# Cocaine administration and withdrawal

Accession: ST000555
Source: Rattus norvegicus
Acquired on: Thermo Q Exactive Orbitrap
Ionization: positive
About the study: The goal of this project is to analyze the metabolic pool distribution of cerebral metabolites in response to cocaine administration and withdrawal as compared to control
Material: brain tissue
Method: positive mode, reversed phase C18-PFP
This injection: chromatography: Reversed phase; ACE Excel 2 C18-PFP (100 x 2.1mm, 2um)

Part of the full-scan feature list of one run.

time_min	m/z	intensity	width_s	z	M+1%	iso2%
2.39	344.8	4.5e4	2	-	-	-
2.39	704.0	3.4e4	2	-	-	-
2.40	395.5	6.5e4	3	-	-	-
2.40	262.2	5.9e4	3	-	-	-
2.41	527.0	9.7e4	3	-	-	-
2.41	625.8	7.3e4	4	1	64	-
2.41	471.0	2.9e4	2	-	-	-
2.41	228.2	5.7e4	19	-	-	-
2.41	616.8	4.4e4	3	-	-	-
2.42	413.0	8.1e4	2	1	21	-
2.42	375.1	5.5e4	2	1	35	-
2.42	697.7	4.4e4	3	-	-	-
2.42	512.3	3.0e4	2	-	-	-
2.43	813.1	8.6e4	2	1	49	-
2.43	283.2	4.7e4	2	-	-	-
2.43	518.6	3.0e4	3	-	-	-
2.44	253.8	8.4e4	3	1	17	-
2.44	643.0	5.0e4	5	1	44	-
2.44	693.8	4.3e4	2	-	-	-
2.44	305.2	4.2e4	3	-	-	-
2.44	610.5	3.1e4	5	-	-	-
2.44	482.6	8.7e4	3	1	20	-
2.44	160.2	8.3e4	3	-	-	-
2.44	477.2	7.8e4	2	1	15	-
2.44	314.1	7.2e4	3	-	-	-
2.44	643.4	4.9e4	3	1	25	-
2.44	545.4	4.6e4	2	-	-	-
2.44	177.0	3.7e4	14	-	-	-
2.44	436.7	3.2e4	5	-	-	-
2.44	315.2	2.6e4	2	-	-	-
2.45	794.4	6.8e4	2	1	33	-
2.45	354.2	4.8e4	2	1	25	-
2.45	503.1	4.2e4	3	-	-	-
2.45	741.6	2.7e4	3	-	-	-
2.46	494.9	7.3e4	2	-	-	-
2.46	426.0	3.5e4	2	-	-	-
2.46	576.8	2.9e4	5	-	-	-
2.46	206.1	6.7e4	7	-	-	-
2.46	761.5	6.6e4	2	-	-	-
2.46	659.3	4.8e4	2	1	58	-
2.46	490.9	3.7e4	2	-	-	-
2.46	649.6	3.3e4	2	-	-	-
2.47	571.4	1.0e5	2	-	-	-
2.47	218.1	4.2e4	7	-	-	-
2.48	307.1	3.3e4	2	-	-	-
2.48	329.1	3.1e4	3	-	-	-
2.48	371.2	2.8e4	4	-	-	-
2.48	487.2	4.0e4	3	1	41	-
2.48	458.1	2.8e4	4	-	-	-
2.49	95.4	7.7e4	2	-	-	-
2.50	402.5	4.9e4	4	-	-	-
2.50	179.2	4.3e4	2	-	-	-
2.50	214.0	4.2e4	2	-	-	-
2.50	660.4	4.0e4	4	-	-	-
2.50	305.1	3.7e4	2	-	-	-
2.50	486.3	3.1e4	2	-	-	-
2.51	536.3	7.2e4	5	-	-	-
2.51	797.2	4.8e4	2	1	71	-
2.51	284.3	3.1e4	2	-	-	-
2.52	571.8	5.0e4	3	-	-	-
2.52	983.2	4.9e4	2	-	-	-
2.52	651.1	3.7e4	3	-	-	-
2.52	652.1	3.3e4	2	-	-	-
2.52	301.0	2.7e4	5	-	-	-
2.52	407.2	2.7e4	6	-	-	-
2.53	414.1	1.2e5	3	-	-	-
2.53	557.6	8.9e4	2	-	-	-
2.53	366.0	7.6e4	4	-	-	-
2.53	390.1	7.2e4	4	-	-	-
2.53	449.7	7.2e4	2	-	-	-
2.53	552.7	7.0e4	2	-	-	-
2.53	300.0	6.9e4	3	-	-	-
2.53	364.0	6.7e4	2	-	-	-
2.53	192.2	6.3e4	2	-	-	-
2.53	516.9	6.1e4	3	-	-	-
2.53	439.1	5.8e4	3	-	-	-
2.53	249.2	5.7e4	3	-	-	-
2.53	443.1	5.5e4	3	-	-	-
2.53	445.8	5.3e4	4	-	-	-
2.53	556.6	5.2e4	2	-	-	-
2.53	348.2	4.9e4	4	-	-	-
2.53	648.6	4.4e4	3	-	-	-
2.53	639.3	4.4e4	4	-	-	-
2.53	286.1	4.2e4	3	-	-	-
2.53	450.6	4.1e4	5	-	-	-
2.53	230.1	3.6e4	4	-	-	-
2.53	381.1	3.2e4	5	-	-	-
2.53	658.9	3.1e4	3	-	-	-
2.53	610.1	2.9e4	5	-	-	-
2.53	436.9	2.7e4	4	-	-	-
2.53	363.3	1.1e5	2	-	-	-
2.53	448.6	1.1e5	2	-	-	-
2.53	431.9	8.7e4	2	-	-	-
2.53	334.4	7.0e4	1	-	-	-
2.53	483.2	6.9e4	3	-	-	-
2.53	581.9	6.8e4	2	-	-	-
2.53	558.7	6.6e4	3	1	44	-
2.53	432.7	6.1e4	3	-	-	-
2.53	578.0	6.1e4	2	1	59	-
2.53	630.6	6.0e4	4	-	-	-
